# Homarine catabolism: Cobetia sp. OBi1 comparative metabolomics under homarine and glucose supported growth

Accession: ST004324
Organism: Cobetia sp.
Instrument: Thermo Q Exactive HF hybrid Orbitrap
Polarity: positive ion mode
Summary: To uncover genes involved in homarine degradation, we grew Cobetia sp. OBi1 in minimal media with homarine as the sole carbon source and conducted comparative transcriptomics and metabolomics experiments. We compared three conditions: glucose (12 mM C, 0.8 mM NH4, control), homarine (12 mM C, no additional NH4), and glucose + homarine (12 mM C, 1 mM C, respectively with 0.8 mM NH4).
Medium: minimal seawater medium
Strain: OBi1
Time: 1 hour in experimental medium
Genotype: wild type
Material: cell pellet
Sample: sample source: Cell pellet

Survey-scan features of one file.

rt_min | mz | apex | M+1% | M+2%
0.16 | 339.265 | 1.5e5 | 18 | -
0.18 | 296.046 | 3.0e6 | 4 | -
0.18 | 269.035 | 2.3e5 | - | -
0.18 | 144.077 | 1.0e5 | - | -
0.20 | 341.104 | 8.6e5 | 6 | -
0.24 | 214.090 | 5.1e6 | 10 | 4
0.24 | 118.065 | 1.4e6 | 8 | -
0.24 | 231.116 | 8.1e5 | 9 | -
0.24 | 259.148 | 3.0e5 | 14 | 5
0.24 | 158.027 | 1.3e5 | - | -
0.24 | 112.062 | 9.2e4 | - | -
0.26 | 309.041 | 3.8e5 | 5 | -
0.26 | 141.001 | 8.8e4 | - | -
0.28 | 354.099 | 1.7e5 | 7 | -
0.73 | 85.077 | 1.4e5 | - | -
1.38 | 752.544 | 1.7e5 | 47 | 15
1.38 | 738.529 | 1.1e5 | 48 | 18
1.38 | 764.544 | 9.9e4 | 44 | -
1.43 | 690.508 | 9.2e4 | 43 | 17
1.55 | 460.270 | 3.7e5 | 27 | 5
1.56 | 432.239 | 3.4e5 | 26 | 4
1.56 | 415.212 | 1.6e5 | 28 | 5
1.56 | 473.265 | 1.2e5 | 30 | -
1.74 | 322.186 | 2.7e5 | 14 | -
1.74 | 294.155 | 1.2e5 | 12 | -
1.75 | 163.133 | 1.4e5 | 9 | -
1.79 | 244.191 | 3.1e5 | 16 | -
1.79 | 226.180 | 2.5e5 | 15 | -
1.79 | 289.249 | 2.2e5 | 16 | -
1.89 | 302.196 | 1.4e5 | 16 | -
1.91 | 388.254 | 8.7e4 | 19 | -
1.94 | 344.228 | 1.5e5 | 16 | -
2.01 | 300.202 | 1.4e5 | 14 | -
2.07 | 239.149 | 1.5e5 | 11 | -
2.07 | 256.176 | 9.9e4 | 12 | -
2.18 | 195.123 | 7.7e5 | 9 | 1
2.18 | 114.092 | 5.8e5 | 7 | -
2.18 | 212.149 | 1.6e5 | 8 | -
2.22 | 138.091 | 1.2e5 | 9 | -
2.24 | 239.139 | 2.5e5 | 15 | -
2.27 | 202.180 | 2.6e5 | 12 | -
2.27 | 134.081 | 9.3e4 | - | -
2.29 | 151.097 | 6.0e5 | - | -
2.29 | 168.123 | 4.6e5 | - | -
2.29 | 314.185 | 2.8e5 | - | -
2.29 | 359.243 | 2.5e5 | - | -
2.29 | 135.097 | 1.8e5 | - | -
2.29 | 192.096 | 1.2e5 | - | -
2.29 | 360.249 | 1.1e5 | 25 | -
2.29 | 196.155 | 1.1e5 | - | -
2.29 | 315.191 | 1.1e5 | - | -
2.30 | 170.118 | 2.1e5 | - | -
2.30 | 124.087 | 1.9e5 | - | -
2.30 | 625.315 | 1.8e5 | 34 | -
2.30 | 188.128 | 1.4e5 | - | -
2.30 | 233.186 | 1.4e5 | - | -
2.30 | 654.268 | 9.0e4 | 35 | -
2.34 | 225.208 | 9.9e4 | 14 | -
2.34 | 62.061 | 9.9e4 | - | -
2.35 | 125.071 | 1.4e5 | - | -
2.35 | 298.097 | 8.7e4 | - | -
2.37 | 144.982 | 1.9e6 | - | -
2.37 | 146.980 | 8.5e5 | 5 | -
2.42 | 235.913 | 2.5e5 | 6 | -
2.45 | 233.915 | 2.9e5 | - | -
2.47 | 353.937 | 2.7e5 | - | -
2.47 | 355.935 | 1.2e5 | - | -
2.71 | 123.056 | 1.4e5 | - | -
3.03 | 167.093 | 1.3e5 | - | -
3.07 | 112.062 | 1.3e5 | - | -
3.20 | 74.061 | 1.3e5 | - | -
3.38 | 171.085 | 1.9e6 | 7 | 1
3.38 | 153.074 | 9.4e5 | 8 | -
3.43 | 124.040 | 1.6e5 | 7 | -
3.58 | 170.081 | 5.9e5 | - | -
3.67 | 252.109 | 1.2e6 | 10 | -
3.67 | 276.108 | 1.1e6 | 12 | 2
3.67 | 321.166 | 8.0e5 | 14 | 2
3.67 | 136.062 | 4.7e5 | - | -
3.67 | 138.055 | 1.5e5 | 8 | -
3.67 | 274.274 | 1.3e5 | - | -
3.67 | 334.161 | 1.0e5 | 18 | -
3.74 | 150.113 | 2.0e5 | - | -
3.82 | 191.049 | 3.5e5 | 6 | 5
3.82 | 154.098 | 2.0e5 | - | -
3.89 | 181.128 | 2.1e5 | 8 | -
3.90 | 230.248 | 1.3e5 | 15 | -
4.07 | 265.004 | 1.9e5 | - | -
4.45 | 383.154 | 1.8e5 | - | -
4.52 | 563.143 | 1.2e5 | 22 | -
4.55 | 64.017 | 1.5e5 | - | -
4.61 | 479.193 | 1.4e5 | 26 | -
4.63 | 518.086 | 8.9e4 | 21 | -
4.65 | 268.104 | 2.2e7 | 11 | -
4.65 | 273.089 | 6.5e6 | 11 | 1
4.65 | 220.118 | 2.5e5 | - | -
4.65 | 272.093 | 2.0e5 | - | -
4.68 | 141.114 | 1.1e5 | - | -
4.69 | 270.110 | 2.1e5 | - | -
4.71 | 141.047 | 1.1e6 | 5 | -
4.71 | 269.101 | 2.5e5 | - | -
4.79 | 144.081 | 1.0e5 | 12 | -
4.80 | 136.062 | 2.6e7 | - | -
4.80 | 166.086 | 4.3e6 | 10 | -
4.80 | 120.081 | 2.5e6 | 8 | -
4.80 | 137.059 | 4.6e5 | 7 | -
4.80 | 103.055 | 2.1e5 | - | -
4.80 | 160.062 | 9.0e4 | - | -
4.80 | 112.062 | 8.7e4 | - | -
4.82 | 92.037 | 4.7e5 | - | -
4.82 | 119.036 | 1.5e5 | 7 | -
4.84 | 60.065 | 1.1e5 | - | -
4.87 | 96.045 | 1.3e5 | - | -
4.89 | 137.065 | 1.4e6 | 2 | -
4.93 | 174.137 | 1.5e5 | 11 | -
4.95 | 431.101 | 2.0e5 | 10 | -
4.95 | 386.043 | 1.9e5 | 9 | -
4.95 | 292.015 | 1.4e5 | - | -
5.01 | 268.015 | 2.0e5 | - | -
5.01 | 257.114 | 1.5e5 | - | -
5.12 | 250.988 | 1.2e6 | - | -
5.25 | 143.084 | 2.7e5 | - | -
5.36 | 143.084 | 1.1e6 | - | -
5.64 | 98.091 | 3.8e5 | 7 | -
5.64 | 96.045 | 1.6e5 | - | -
5.68 | 163.056 | 1.8e5 | - | -
5.69 | 141.074 | 1.0e8 | - | -
5.69 | 142.080 | 3.3e7 | 8 | -
5.69 | 199.127 | 2.9e6 | - | -
5.69 | 138.055 | 1.4e6 | 7 | -
5.69 | 97.085 | 1.2e6 | - | -
5.69 | 200.134 | 8.3e5 | - | -
5.69 | 143.078 | 5.0e5 | 10 | -
5.69 | 140.068 | 4.0e5 | - | -
5.69 | 119.061 | 2.3e5 | - | -
5.83 | 90.092 | 1.1e5 | - | -
5.91 | 161.092 | 2.7e5 | 8 | -
6.19 | 112.062 | 9.3e4 | - | -
6.33 | 75.100 | 1.2e5 | - | -
6.38 | 137.046 | 8.0e6 | 6 | -
6.38 | 182.104 | 7.8e5 | - | -
6.38 | 159.028 | 4.5e5 | - | -
6.38 | 138.043 | 1.1e5 | - | -
6.38 | 240.110 | 1.0e5 | - | -
6.43 | 148.097 | 1.2e5 | 6 | -
6.76 | 228.098 | 3.2e5 | 11 | -
6.88 | 150.059 | 9.5e5 | 6 | -
6.88 | 136.051 | 2.6e5 | - | -
6.88 | 234.077 | 2.1e5 | - | -
6.88 | 133.032 | 2.1e5 | - | -
6.90 | 153.077 | 1.2e6 | 6 | 1
6.90 | 344.139 | 1.2e5 | - | -
7.00 | 111.092 | 3.9e5 | - | -
7.01 | 118.052 | 2.0e5 | - | -
7.03 | 139.031 | 1.7e5 | - | -
7.04 | 112.051 | 3.5e6 | 4 | -
7.04 | 132.102 | 9.8e5 | 7 | -
7.04 | 86.097 | 2.5e5 | 8 | 6
7.04 | 216.098 | 1.2e5 | 10 | -
7.06 | 233.090 | 7.1e5 | 5 | 4
7.06 | 228.092 | 4.5e5 | 7 | -
7.06 | 116.052 | 2.3e5 | - | -
7.06 | 87.094 | 2.0e5 | 8 | -
7.09 | 117.049 | 1.0e7 | 2 | 1
7.09 | 133.099 | 6.3e5 | 7 | -
7.16 | 259.104 | 2.9e5 | 11 | -
7.17 | 95.025 | 9.7e4 | - | -
7.25 | 62.061 | 4.3e5 | - | -
7.28 | 171.113 | 9.2e5 | 9 | -
7.28 | 111.092 | 4.0e5 | - | -
7.28 | 190.108 | 2.8e5 | - | -
7.30 | 181.012 | 5.9e7 | 3 | -
7.30 | 180.008 | 1.0e6 | - | -
7.30 | 64.017 | 1.9e5 | - | -
7.30 | 119.992 | 1.6e5 | - | -
7.30 | 115.948 | 1.4e5 | - | -
7.32 | 105.043 | 1.0e5 | - | -
7.33 | 100.937 | 9.6e4 | - | -
7.35 | 87.092 | 2.5e5 | - | -
7.36 | 71.061 | 1.3e5 | - | -
7.36 | 165.988 | 9.1e4 | - | -
7.39 | 205.098 | 2.5e5 | 13 | -
7.39 | 188.071 | 2.1e5 | - | -
7.42 | 60.065 | 1.7e5 | - | -
7.46 | 182.154 | 2.1e5 | - | -
7.47 | 124.100 | 4.0e7 | - | -
7.47 | 123.097 | 1.0e6 | - | -
7.47 | 123.103 | 3.5e5 | - | -
7.47 | 258.182 | 3.1e5 | 15 | -
7.47 | 126.105 | 1.6e5 | - | -
7.64 | 152.057 | 4.7e5 | 5 | -
7.64 | 269.089 | 2.4e5 | 14 | -
7.64 | 130.159 | 2.0e5 | - | -
7.64 | 268.104 | 1.8e5 | 15 | -
7.69 | 137.046 | 8.6e5 | 6 | -
7.79 | 139.143 | 2.8e5 | 7 | -
7.86 | 112.062 | 9.7e4 | - | -
8.01 | 104.071 | 1.6e6 | - | -
8.13 | 159.077 | 1.0e6 | 6 | -
8.13 | 141.066 | 7.4e5 | 6 | -
